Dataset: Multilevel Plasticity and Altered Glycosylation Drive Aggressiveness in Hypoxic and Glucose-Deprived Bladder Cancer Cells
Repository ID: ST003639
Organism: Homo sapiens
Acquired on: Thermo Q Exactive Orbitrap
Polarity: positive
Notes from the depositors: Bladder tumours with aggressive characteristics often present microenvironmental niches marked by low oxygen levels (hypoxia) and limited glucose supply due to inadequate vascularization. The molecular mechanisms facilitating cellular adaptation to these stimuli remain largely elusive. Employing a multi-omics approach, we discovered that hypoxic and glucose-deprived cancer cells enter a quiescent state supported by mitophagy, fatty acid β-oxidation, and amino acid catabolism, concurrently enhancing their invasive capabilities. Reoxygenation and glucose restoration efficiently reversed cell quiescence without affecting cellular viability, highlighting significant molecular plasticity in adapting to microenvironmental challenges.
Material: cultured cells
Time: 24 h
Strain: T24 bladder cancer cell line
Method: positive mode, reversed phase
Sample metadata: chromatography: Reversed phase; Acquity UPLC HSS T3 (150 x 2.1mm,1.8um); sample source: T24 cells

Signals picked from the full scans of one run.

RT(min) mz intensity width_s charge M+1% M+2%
1.27 133.0861 8.2e5 85 1 8 -
1.27 79.0187 7.3e5 47 - - -
1.27 127.1119 4.1e5 280 - - -
1.27 87.0447 3.8e5 48 - - -
1.27 233.0107 3.4e5 38 - - -
1.29 137.0458 5.4e7 4 1 4 -
1.29 308.0909 2.1e7 4 1 11 4
1.29 123.0556 9.8e6 5 - - -
1.29 159.0278 4.9e6 5 - - -
1.29 152.0567 4.4e6 4 - - -
1.29 182.0813 2.9e6 4 - - -
1.29 130.0501 2.6e6 5 - - -
1.29 150.0584 2.4e6 4 - - -
1.29 162.0761 1.4e6 5 - - -
1.29 112.0510 1.3e6 4 - - -
1.29 174.9916 1.0e6 4 - - -
1.29 133.0078 7.1e5 5 - - -
1.29 70.0134 6.7e5 58 - - -
1.29 185.9849 5.4e5 6 - - -
1.29 136.0619 5.1e5 6 - - -
1.29 151.0183 4.0e5 4 - - -
1.31 175.0017 1.3e6 5 - - -
1.31 136.0758 8.8e5 5 - - -
1.31 174.0343 8.6e5 5 - - -
1.44 159.0652 1.1e6 117 - - -
1.46 132.1020 1.1e7 6 1 6 -
1.46 79.0219 4.0e6 20 - - -
1.46 148.9771 2.3e6 13 - - -
1.46 86.0971 1.7e6 12 1 6 -
1.46 163.1230 7.1e5 41 1 11 -
1.46 284.0989 6.8e5 7 - - -
1.46 136.0616 4.2e5 7 - - -
1.46 269.0880 4.2e5 7 - - -
1.48 268.1040 2.5e6 7 1 10 -
1.53 195.0653 4.1e5 103 - - -
1.57 150.0550 6.3e5 5 - - -
1.62 201.0083 4.4e5 84 - - -
1.64 236.1129 5.4e5 117 - - -
1.68 131.9744 1.6e6 255 - - -
1.72 250.0934 7.4e5 4 - - -
1.72 276.8966 4.2e5 64 - - -
1.74 166.0863 1.1e7 5 1 10 -
1.74 120.0811 1.0e7 5 1 9 -
1.74 209.0922 6.5e5 5 - - -
1.74 103.0547 4.6e5 5 - - -
1.74 99.0142 3.4e5 28 - - -
1.79 171.9930 2.2e6 161 - - -
1.79 148.9771 1.6e6 13 - - -
1.81 220.1180 1.4e6 4 - - -
1.85 79.0219 3.5e6 62 1 3 -
1.87 232.1543 9.3e5 6 - - -
1.94 153.9931 6.0e5 26 - - -
1.94 621.4430 5.4e5 8 - - -
1.94 621.3180 4.6e5 6 - - -
1.94 621.1931 4.3e5 5 2 61 -
1.94 621.5687 4.3e5 4 - - -
1.94 709.9336 4.0e5 6 - - -
1.94 710.0768 3.8e5 6 - - -
1.96 146.1176 4.2e5 5 - - -
1.98 298.0967 5.0e6 5 - - -
1.98 188.0706 1.5e6 4 - - -
1.98 205.0970 1.2e6 4 - - -
1.98 136.0618 5.7e5 5 - - -
2.00 200.0473 2.1e8 5 1 10 33
2.00 154.0418 5.6e7 5 1 8 30
2.00 84.0814 5.2e6 298 - - -
2.00 89.5074 3.8e6 31 - - -
2.00 118.0654 3.8e6 5 1 10 -
2.00 119.0732 2.0e6 4 - - -
2.00 141.0102 1.0e6 4 - - -
2.00 283.9995 6.9e5 4 - - -
2.00 299.9719 6.8e5 4 - - -
2.00 137.0153 6.1e5 4 - - -
2.00 201.0450 6.1e5 4 - - -
2.00 294.9930 5.1e5 4 - - -
2.00 117.0576 4.7e5 4 - - -
2.04 242.0109 4.6e5 5 - - -
2.06 148.9771 8.8e5 34 - - -
2.06 167.1067 6.8e5 27 1 15 -
2.09 110.5222 3.6e5 8 - - -
2.11 174.1853 1.1e6 10 1 10 -
2.13 99.0142 4.0e5 18 - - -
2.15 155.1067 5.2e5 27 1 12 -
2.19 130.1592 5.1e6 21 1 9 -
2.19 130.0081 9.2e5 235 - - -
2.23 223.1540 8.0e5 5 - - -
2.28 183.1017 1.0e6 20 1 11 -
2.30 114.0917 6.3e6 782 - - -
2.30 122.0967 4.8e6 29 1 9 -
2.34 217.1071 7.9e5 5 - - -
2.38 89.5074 3.7e6 28 - - -
2.38 214.0630 1.5e6 4 - - -
2.38 215.1254 9.4e5 8 - - -
2.38 216.0600 4.6e5 4 - - -
2.38 193.1436 3.8e5 8 - - -
2.42 211.1329 3.4e5 9 - - -
2.45 109.0228 4.1e5 27 - - -
2.53 240.1805 8.2e5 8 1 10 -
2.57 102.0135 3.3e6 234 - - -
2.57 123.1171 8.3e5 11 1 11 -
